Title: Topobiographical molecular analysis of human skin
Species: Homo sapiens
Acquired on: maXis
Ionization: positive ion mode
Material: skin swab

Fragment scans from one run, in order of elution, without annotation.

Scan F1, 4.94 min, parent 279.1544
BIG PEAKS, 20-100%	277.1740 279.1555
MID-SIZE PEAKS, 5-20%	123.1147 136.0856 147.1154 149.0242 149.1333 221.1195 252.1105 261.1915

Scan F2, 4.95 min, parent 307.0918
BIG PEAKS, 20-100%	307.0924
MID-SIZE PEAKS, 5-20%	149.0970 164.0569 170.1113 231.1034 245.1508 266.0133 289.1754 291.1951 292.1974

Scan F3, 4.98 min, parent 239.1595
BIG PEAKS, 20-100%	105.0323 163.0731 164.0778 239.1581
MID-SIZE PEAKS, 5-20%	106.0390 111.0463 123.0433 123.1161 183.0575 220.1185

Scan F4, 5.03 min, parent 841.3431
BIG PEAKS, 20-100%	841.3445
MID-SIZE PEAKS, 5-20%	91.0508 109.1010 141.0587 145.1019 169.0808 268.2637 461.2378 541.2518 839.3585

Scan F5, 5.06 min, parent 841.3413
BIG PEAKS, 20-100%	841.3455
MID-SIZE PEAKS, 5-20%	131.0826 157.0949 209.1345 221.1310 279.1736 339.1913 421.1992 481.2203 541.2319

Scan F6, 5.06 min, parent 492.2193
BIG PEAKS, 20-100%	105.0323 117.0906 149.0585 163.0762 193.0836 341.0989
MID-SIZE PEAKS, 5-20%	150.0623 342.1046 475.3016 489.2822

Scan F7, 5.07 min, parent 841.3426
BIG PEAKS, 20-100%	841.3445
MID-SIZE PEAKS, 5-20%	129.0697 131.0813 167.0814 279.1692 541.2293
SMALL PEAKS, 0-5%	221.1334 280.1811 421.1940 481.2190

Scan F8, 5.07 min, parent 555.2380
BIG PEAKS, 20-100%	555.2395
MID-SIZE PEAKS, 5-20%	91.0554 131.0850 145.0985 173.1331 495.2054 519.3299 521.3474 553.2930 553.3181

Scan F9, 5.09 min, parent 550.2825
BIG PEAKS, 20-100%	117.0681 173.1316 233.1516 234.1531 337.1026 473.2357 474.2448 547.3620 548.3590
MID-SIZE PEAKS, 5-20%	119.0848

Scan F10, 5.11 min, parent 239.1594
BIG PEAKS, 20-100%	105.0318 163.0737 164.0781 239.1586
MID-SIZE PEAKS, 5-20%	124.0487 139.0752 184.0702 205.1468 215.1237 216.1192

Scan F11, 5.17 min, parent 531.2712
BIG PEAKS, 20-100%	119.0840
MID-SIZE PEAKS, 5-20%	107.0824 111.0413 120.0860 133.0630 263.1261 307.1186 397.1968 411.1780 531.2726

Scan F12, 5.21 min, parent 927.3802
BIG PEAKS, 20-100%	927.3811
MID-SIZE PEAKS, 5-20%	117.0676 129.0693 131.0834 211.1127 365.2141 567.2575 791.0063 923.0061 924.0150

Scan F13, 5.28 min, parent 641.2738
BIG PEAKS, 20-100%	641.2776
MID-SIZE PEAKS, 5-20%	133.1028 143.0855 157.1002 171.1123 199.1434
SMALL PEAKS, 0-5%	91.0541 142.0768 200.1505 227.1290

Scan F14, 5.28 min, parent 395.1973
BIG PEAKS, 20-100%	105.0321 177.0896 273.1674
MID-SIZE PEAKS, 5-20%	111.0427 129.0525 178.0947 195.0977 201.1101 377.1915
SMALL PEAKS, 0-5%	274.1703

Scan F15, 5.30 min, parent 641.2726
BIG PEAKS, 20-100%	641.2760
MID-SIZE PEAKS, 5-20%	105.0692 117.0678 131.0834 133.0951 147.1097 300.2943 301.2913 623.3498 639.2648

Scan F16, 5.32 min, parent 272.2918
BIG PEAKS, 20-100%	272.2931
MID-SIZE PEAKS, 5-20%	103.0509 103.0812 111.0440 147.0673 155.1017 159.0661 231.0560 237.1815 255.1980

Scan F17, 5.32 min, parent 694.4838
BIG PEAKS, 20-100%	252.2651 264.2694 282.2778 300.2912 691.4151
MID-SIZE PEAKS, 5-20%	227.1267 245.0687 249.1404 301.2931 691.4594

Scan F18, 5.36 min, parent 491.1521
BIG PEAKS, 20-100%	149.0586 334.0953
MID-SIZE PEAKS, 5-20%	105.0323 335.0983 371.0801 475.1047
SMALL PEAKS, 0-5%	179.0001 249.0421 267.0521 476.1078

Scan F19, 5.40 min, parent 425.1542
BIG PEAKS, 20-100%	423.1969 425.1555
MID-SIZE PEAKS, 5-20%	121.1014 127.1189 205.1582 249.1423 252.1230 265.1125 273.0281 324.1342

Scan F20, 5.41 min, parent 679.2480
BIG PEAKS, 20-100%	337.1030 365.1339 366.1385
MID-SIZE PEAKS, 5-20%	143.1025 338.1070 339.1118 365.2269 367.1448
SMALL PEAKS, 0-5%	368.1287 623.3591

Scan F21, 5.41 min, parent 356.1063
BIG PEAKS, 20-100%	149.0586 356.1096
MID-SIZE PEAKS, 5-20%	105.0322
SMALL PEAKS, 0-5%	139.1174 148.9829 209.1125 302.2869 319.2311 345.1534 349.1577

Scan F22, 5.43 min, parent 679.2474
BIG PEAKS, 20-100%	337.1031 365.1346 366.1359
MID-SIZE PEAKS, 5-20%	163.0739 338.1042 339.1102 367.1317
SMALL PEAKS, 0-5%	313.1590 363.2621 367.1984

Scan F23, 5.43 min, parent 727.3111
BIG PEAKS, 20-100%	727.3092
MID-SIZE PEAKS, 5-20%	117.0684 131.0848 183.1158 337.1015 411.2397 416.0652 434.0708 435.0804 647.3098

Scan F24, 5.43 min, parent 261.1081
BIG PEAKS, 20-100%	259.2793 261.1084
MID-SIZE PEAKS, 5-20%	125.0948 200.1008 225.1815 258.2772
SMALL PEAKS, 0-5%	165.1229 244.2304 246.0763 251.0791

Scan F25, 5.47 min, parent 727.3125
BIG PEAKS, 20-100%	727.3163
MID-SIZE PEAKS, 5-20%	123.0763 131.0833 225.1592 368.1898 417.1848 657.4431 708.4669 724.4139 725.3710

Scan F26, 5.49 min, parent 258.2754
BIG PEAKS, 20-100%	163.0718 258.2763
MID-SIZE PEAKS, 5-20%	105.0314 119.0874 239.1576
SMALL PEAKS, 0-5%	106.0369 135.1202 143.1015 153.1369 225.1824

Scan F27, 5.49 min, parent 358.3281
BIG PEAKS, 20-100%	105.0315 163.0744
MID-SIZE PEAKS, 5-20%	137.0987 164.0800 205.1553 285.2204 321.2483 322.2473 322.3041 323.3189

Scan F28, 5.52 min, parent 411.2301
BIG PEAKS, 20-100%	177.0887 201.1114 273.1689 411.2330
MID-SIZE PEAKS, 5-20%	105.0312 129.0517 178.0955 375.2445 377.2591 379.2704

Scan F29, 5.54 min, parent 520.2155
BIG PEAKS, 20-100%	105.0320 149.0592 163.0733 184.0689 193.0834 293.1007
MID-SIZE PEAKS, 5-20%	117.0907 185.0764 337.1257 498.4800

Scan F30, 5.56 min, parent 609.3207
BIG PEAKS, 20-100%	609.3243
MID-SIZE PEAKS, 5-20%	93.0741 127.1144 155.0941 365.1321 371.1791 575.3585 591.2739 607.2861 607.3533

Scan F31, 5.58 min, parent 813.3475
BIG PEAKS, 20-100%	813.3458
MID-SIZE PEAKS, 5-20%	91.0533 123.0807 145.1001 181.0953 195.1112 371.2172 417.1829 418.1872 453.2238

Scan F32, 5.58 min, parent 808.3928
BIG PEAKS, 20-100%	209.1287 371.2188 417.1949 431.2407 671.3235 731.3462 732.3481 808.3980
MID-SIZE PEAKS, 5-20%	95.0854 251.1761

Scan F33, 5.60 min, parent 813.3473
BIG PEAKS, 20-100%	251.1764 813.3508
MID-SIZE PEAKS, 5-20%	105.0691 115.0522 117.0678 129.0722 145.0996 171.1155 311.2002 393.1894

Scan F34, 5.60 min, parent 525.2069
BIG PEAKS, 20-100%	525.2072
SMALL PEAKS, 0-5%	125.0969 143.1033 305.2114 471.3348 489.3323 490.3659 505.3714 509.4917 523.3102

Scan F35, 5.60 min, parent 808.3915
BIG PEAKS, 20-100%	131.0819 141.0686 311.1978 371.2204 417.1875 431.2383 731.3433 732.3547 805.4842 808.3950

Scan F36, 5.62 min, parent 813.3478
BIG PEAKS, 20-100%	813.3494
MID-SIZE PEAKS, 5-20%	93.0719 105.0680 119.0889 129.0693 154.0800 197.1288 224.1156 417.1883 513.2506

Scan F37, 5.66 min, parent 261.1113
BIG PEAKS, 20-100%	261.1090
MID-SIZE PEAKS, 5-20%	95.0893 121.0905 151.0699 217.1347 218.0791 227.1318 238.1173 249.1455 259.0964

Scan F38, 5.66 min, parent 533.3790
BIG PEAKS, 20-100%	531.3586 533.3807
MID-SIZE PEAKS, 5-20%	129.0698 141.0942 232.0906 365.1708 366.1821 391.2701 501.3214 516.2908

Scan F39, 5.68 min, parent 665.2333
BIG PEAKS, 20-100%	337.1028 351.1174 352.1216 663.4046
MID-SIZE PEAKS, 5-20%	335.2090 338.1067 353.1298 365.1405 463.2766 663.3333

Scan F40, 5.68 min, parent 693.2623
BIG PEAKS, 20-100%	351.1200 352.1220 365.1342 366.1367
MID-SIZE PEAKS, 5-20%	98.9747 199.1094 227.1278 273.1690 473.2782 549.3152

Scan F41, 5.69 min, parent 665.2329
BIG PEAKS, 20-100%	337.1017 351.1187 352.1227
MID-SIZE PEAKS, 5-20%	147.1188 178.9995 338.1051 353.1284 663.3428
SMALL PEAKS, 0-5%	107.0425 663.4025

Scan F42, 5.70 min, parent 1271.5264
BIG PEAKS, 20-100%	1151.4917 1271.5343
MID-SIZE PEAKS, 5-20%	530.2994 971.4211 1031.4475 1091.4636 1152.4923 1153.4906 1211.5040 1213.5394

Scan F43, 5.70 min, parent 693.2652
BIG PEAKS, 20-100%	351.1176 365.1341 366.1397
MID-SIZE PEAKS, 5-20%	227.1212 352.1220 353.3478 601.3162 675.4357 690.3787 691.3858

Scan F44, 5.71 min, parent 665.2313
BIG PEAKS, 20-100%	337.1020 351.1207 352.1199
MID-SIZE PEAKS, 5-20%	111.0786 171.0982 227.1275 267.1528 363.2078 365.1353 663.3312

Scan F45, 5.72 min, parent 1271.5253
BIG PEAKS, 20-100%	1091.4681 1151.4872 1211.5110 1271.5266
MID-SIZE PEAKS, 5-20%	529.2969 971.4191 1031.4417 1032.4453 1152.5018 1212.5146

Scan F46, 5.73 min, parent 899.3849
BIG PEAKS, 20-100%	899.3868
MID-SIZE PEAKS, 5-20%	105.0683 143.0817 145.0990 159.1137 207.1146 277.1904 337.2172 479.2395 600.2815

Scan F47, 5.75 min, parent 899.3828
BIG PEAKS, 20-100%	899.3902
MID-SIZE PEAKS, 5-20%	117.0673 129.0674 131.0824 155.0851 181.1011 197.1337 221.1296 278.1973 719.3182

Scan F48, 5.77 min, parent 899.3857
BIG PEAKS, 20-100%	899.3864
MID-SIZE PEAKS, 5-20%	147.0798 157.0975 205.1012 237.1671 337.2134 479.2406 539.2670 582.3168 659.2990

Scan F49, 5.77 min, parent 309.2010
BIG PEAKS, 20-100%	165.0898 193.1216 273.1825 291.1934 292.1975
MID-SIZE PEAKS, 5-20%	147.1106 245.1910 263.2012 274.1784 275.2002

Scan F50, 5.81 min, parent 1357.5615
BIG PEAKS, 20-100%	1057.4595 1177.5012 1237.5143 1238.5330 1297.5399 1357.5673
MID-SIZE PEAKS, 5-20%	1117.4783 1178.5189 1298.5505 1299.5396

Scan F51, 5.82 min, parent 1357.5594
BIG PEAKS, 20-100%	1237.5316 1297.5604 1357.5668
MID-SIZE PEAKS, 5-20%	1117.5068 1118.4865 1177.4967 1178.5098 1238.5366 1298.5453 1354.6030

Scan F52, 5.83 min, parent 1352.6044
BIG PEAKS, 20-100%	143.0833 233.1294 299.1771 339.1700 1119.4857 1177.5181 1237.5276 1238.5367 1297.5522 1352.6184

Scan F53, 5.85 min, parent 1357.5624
BIG PEAKS, 20-100%	1177.5040 1237.5245 1297.5424 1357.5626
MID-SIZE PEAKS, 5-20%	355.1971 937.4127 1057.4524 1117.4843 1238.5250 1239.5482

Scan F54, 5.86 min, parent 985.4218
BIG PEAKS, 20-100%	985.4260
MID-SIZE PEAKS, 5-20%	145.0993 183.1133 219.1137 221.1281 363.2276 565.2698 625.2915 685.3254 745.3434

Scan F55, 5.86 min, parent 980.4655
BIG PEAKS, 20-100%	119.0837 129.0685 169.0972 219.1123 303.2137 363.2311 543.2906 903.4285 904.4376 980.4669

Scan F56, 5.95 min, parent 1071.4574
BIG PEAKS, 20-100%	1071.4622
MID-SIZE PEAKS, 5-20%	389.2429 449.2708 711.3394 771.3526 831.3715 832.3710 834.3973 1067.5122 1068.5215

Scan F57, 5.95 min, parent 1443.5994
BIG PEAKS, 20-100%	1323.5627 1383.5730 1384.5938 1443.6002
MID-SIZE PEAKS, 5-20%	1203.5184 1263.5336 1264.5553 1385.5944 1438.6553 1440.6554

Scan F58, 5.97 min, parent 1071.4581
BIG PEAKS, 20-100%	1071.4608
MID-SIZE PEAKS, 5-20%	143.0844 449.2755 591.2815 651.3120 711.3380 771.3660 831.3837 1067.5137 1068.5165

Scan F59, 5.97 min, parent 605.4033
BIG PEAKS, 20-100%	261.1088 262.1161 337.1039 365.1311 605.4019
MID-SIZE PEAKS, 5-20%	366.1316 401.2199 407.2042 571.3865 603.4006

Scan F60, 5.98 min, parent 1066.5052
BIG PEAKS, 20-100%	117.0677 199.1413 209.1282 251.1808 390.2521 711.3459 831.3810 989.4457 990.4696 1066.5054

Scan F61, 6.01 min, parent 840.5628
BIG PEAKS, 20-100%	840.5673
MID-SIZE PEAKS, 5-20%	118.0781 121.0659 131.0720 177.1091 221.1373 233.1895 321.2404 825.5384 837.4474

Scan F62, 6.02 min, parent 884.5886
BIG PEAKS, 20-100%	884.5904
MID-SIZE PEAKS, 5-20%	121.0630 135.1271 213.1222 222.1348 231.1798 372.3714 414.2907 834.3858 868.5580

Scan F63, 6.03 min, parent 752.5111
BIG PEAKS, 20-100%	735.4951 752.5145
MID-SIZE PEAKS, 5-20%	121.0615 147.0764 233.1904 251.0417 380.6893 390.2408 544.3271 736.4783

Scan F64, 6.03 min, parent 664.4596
BIG PEAKS, 20-100%	365.1342 366.1340 664.4649
MID-SIZE PEAKS, 5-20%	105.0351 163.0738 321.2239 362.1195 647.4362 648.4371 649.4265

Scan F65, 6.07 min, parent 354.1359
BIG PEAKS, 20-100%	105.0318 106.0349 163.0755 293.1193
MID-SIZE PEAKS, 5-20%	93.0646 164.0162 173.0150 177.0841 191.0871 294.1196

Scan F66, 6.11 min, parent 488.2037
BIG PEAKS, 20-100%	317.1305
MID-SIZE PEAKS, 5-20%	105.0307 177.0908 226.0866 257.0681 275.0788 318.1329 319.1291 385.1184 457.1721

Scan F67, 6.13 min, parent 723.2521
BIG PEAKS, 20-100%	381.1091 382.1105
MID-SIZE PEAKS, 5-20%	383.1094
SMALL PEAKS, 0-5%	554.7806

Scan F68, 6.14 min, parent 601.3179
BIG PEAKS, 20-100%	201.1102 365.1332 601.3200
MID-SIZE PEAKS, 5-20%	105.0306 111.0421 129.0546 175.1133 202.1144 261.1057 366.1368

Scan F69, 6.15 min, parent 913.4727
BIG PEAKS, 20-100%	913.4776
MID-SIZE PEAKS, 5-20%	111.0396 129.0526 255.1607 441.2029 495.2613 624.3079 641.3242 695.3572 841.4148

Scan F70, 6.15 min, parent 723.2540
BIG PEAKS, 20-100%	381.1081 382.1144
MID-SIZE PEAKS, 5-20%	125.1028 131.0914 343.1581 365.1367 383.1064 384.1063 427.1003 721.3225

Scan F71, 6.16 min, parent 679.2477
BIG PEAKS, 20-100%	337.1036 365.1342 366.1387
MID-SIZE PEAKS, 5-20%	338.1060
SMALL PEAKS, 0-5%	163.0754 179.0038 337.2056 367.1414 677.4480

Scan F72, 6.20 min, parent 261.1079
BIG PEAKS, 20-100%	261.1094
MID-SIZE PEAKS, 5-20%	121.1059 123.0830 133.1061 135.1133 141.1296 165.1668 201.1091 229.0909 245.2213

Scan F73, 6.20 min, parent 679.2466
BIG PEAKS, 20-100%	337.1039 365.1333 366.1369
MID-SIZE PEAKS, 5-20%	338.1043 677.4281
SMALL PEAKS, 0-5%	97.0615 151.1163 165.1256 337.1965 367.1363

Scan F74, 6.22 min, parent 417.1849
BIG PEAKS, 20-100%	401.2185 417.1870
MID-SIZE PEAKS, 5-20%	105.0327 111.0414 127.1458 147.1153 177.0860 193.0847 402.2210 407.2149

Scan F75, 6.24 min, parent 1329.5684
BIG PEAKS, 20-100%	1149.4948 1209.5319 1210.5338 1211.5450 1269.5581 1270.5598 1271.5605 1329.5739
MID-SIZE PEAKS, 5-20%	145.0991 969.4531

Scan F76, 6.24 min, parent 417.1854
BIG PEAKS, 20-100%	401.2149 417.1859
MID-SIZE PEAKS, 5-20%	105.0307 243.0543 279.1948 402.2150 415.3181
SMALL PEAKS, 0-5%	145.1015 153.1221 261.1136

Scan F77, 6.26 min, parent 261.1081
BIG PEAKS, 20-100%	261.1071
MID-SIZE PEAKS, 5-20%	105.0688 113.0612 123.0808 133.1033 135.1156 163.0805 193.1235 245.2225 259.1199

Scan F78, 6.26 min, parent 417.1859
BIG PEAKS, 20-100%	401.2187 417.1875
MID-SIZE PEAKS, 5-20%	402.2214 415.2733 415.3085
SMALL PEAKS, 0-5%	117.0555 201.0921 235.1385 265.1224 403.2073

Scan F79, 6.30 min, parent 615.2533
BIG PEAKS, 20-100%	177.0877 273.1667 337.1026 338.1051 377.1894
MID-SIZE PEAKS, 5-20%	105.0331 178.0920 201.1115 595.3937 596.3162

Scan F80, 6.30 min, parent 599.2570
BIG PEAKS, 20-100%	105.0318 177.0902 301.1393 302.1403 319.2195 321.1098 402.2146
MID-SIZE PEAKS, 5-20%	365.1362 401.2137 474.2824

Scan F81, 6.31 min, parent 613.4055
BIG PEAKS, 20-100%	105.0319 111.0415 177.0882 273.1676 337.1010 377.1932 401.2134 473.2709 577.2974 595.3097

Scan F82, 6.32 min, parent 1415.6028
BIG PEAKS, 20-100%	1295.5592 1355.5820 1415.6106
MID-SIZE PEAKS, 5-20%	434.2805 1175.5431 1235.5383 1296.5557 1356.5930 1357.6155 1411.6729

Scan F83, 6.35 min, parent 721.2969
BIG PEAKS, 20-100%	365.1323 366.1416 379.1511 380.1531
MID-SIZE PEAKS, 5-20%	163.0814 177.1117 178.0920 247.2099 367.1388 379.2042

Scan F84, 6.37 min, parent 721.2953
BIG PEAKS, 20-100%	105.0322 177.0893 201.1082 365.1340 366.1369 377.1921 379.1481 380.1536
MID-SIZE PEAKS, 5-20%	577.2977 705.4781

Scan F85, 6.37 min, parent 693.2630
BIG PEAKS, 20-100%	337.1035 379.1489 380.1570
MID-SIZE PEAKS, 5-20%	243.1442 338.1075 365.1332 382.1469 679.4115 691.3954 691.4648

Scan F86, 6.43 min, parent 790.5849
BIG PEAKS, 20-100%	788.5737 790.5864
MID-SIZE PEAKS, 5-20%	136.0879 232.1268 271.2661 365.1324 465.2430 705.4008 771.4917 773.5582

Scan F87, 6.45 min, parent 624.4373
BIG PEAKS, 20-100%	624.4384
MID-SIZE PEAKS, 5-20%	133.0843 267.1657 313.1544 365.1317 618.4022 621.3981 622.3908 622.4338 622.8810

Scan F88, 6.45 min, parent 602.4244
BIG PEAKS, 20-100%	233.0771 261.1062 365.1338 366.1377 381.0938 600.8745 602.4281
MID-SIZE PEAKS, 5-20%	144.0712 382.0967 600.3762

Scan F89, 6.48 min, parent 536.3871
BIG PEAKS, 20-100%	133.0852 527.8726 528.3748 534.3363 536.3859
MID-SIZE PEAKS, 5-20%	177.1133 521.3455 530.3561 530.8601 534.8348

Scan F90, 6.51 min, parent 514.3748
BIG PEAKS, 20-100%	505.8648 506.3660 508.3439 514.3764
MID-SIZE PEAKS, 5-20%	133.0824 177.0914 414.7589 508.8431 512.3263 512.4034

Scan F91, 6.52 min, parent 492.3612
BIG PEAKS, 20-100%	483.8482 484.3486 486.3276 486.8268 490.3059 492.3610
MID-SIZE PEAKS, 5-20%	133.0847 183.2100 484.8566 487.3251

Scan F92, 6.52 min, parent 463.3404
BIG PEAKS, 20-100%	133.0853 309.0880 362.2189 370.7360 454.8273 455.3280 457.3051 457.8086 461.8341 463.3419

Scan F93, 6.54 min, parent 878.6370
BIG PEAKS, 20-100%	878.6400
MID-SIZE PEAKS, 5-20%	861.5988
SMALL PEAKS, 0-5%	113.0591 179.0925 271.2632 341.1279 534.2935 649.4182 862.6080 876.5819

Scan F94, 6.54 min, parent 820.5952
BIG PEAKS, 20-100%	820.5967
MID-SIZE PEAKS, 5-20%	177.1090 221.1350 803.5609 817.3924 817.5818 818.4037 818.5940
SMALL PEAKS, 0-5%	133.0834 804.5706

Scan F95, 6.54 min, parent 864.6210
BIG PEAKS, 20-100%	864.6227
MID-SIZE PEAKS, 5-20%	112.0340 119.0817 137.0568 265.1694 501.2322 795.5565 796.5444 847.5973 861.6254

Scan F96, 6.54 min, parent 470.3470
BIG PEAKS, 20-100%	370.7327 461.8376 462.3389 464.3096 470.3504
MID-SIZE PEAKS, 5-20%	133.0825 221.1373 371.2408 451.3588 468.3885

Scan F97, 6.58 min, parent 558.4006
BIG PEAKS, 20-100%	558.4022
MID-SIZE PEAKS, 5-20%	133.0864 333.1904 458.7837 549.8889 550.3918 550.8923 551.3961 552.3683 553.3746

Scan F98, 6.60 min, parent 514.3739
BIG PEAKS, 20-100%	505.8635 514.3765
MID-SIZE PEAKS, 5-20%	133.0839 177.1110 414.7591 415.2612 417.2381 506.3649 506.8651 508.3407

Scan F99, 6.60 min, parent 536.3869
BIG PEAKS, 20-100%	527.8751 536.3895
MID-SIZE PEAKS, 5-20%	125.0962 133.0837 436.7767 439.2542 528.3764 528.8746 530.3557
SMALL PEAKS, 0-5%	530.8516

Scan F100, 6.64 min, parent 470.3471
BIG PEAKS, 20-100%	362.2170 370.7339 451.3607 452.3650 461.8359 462.3391 464.3130 468.3868 470.3490
MID-SIZE PEAKS, 5-20%	373.7125
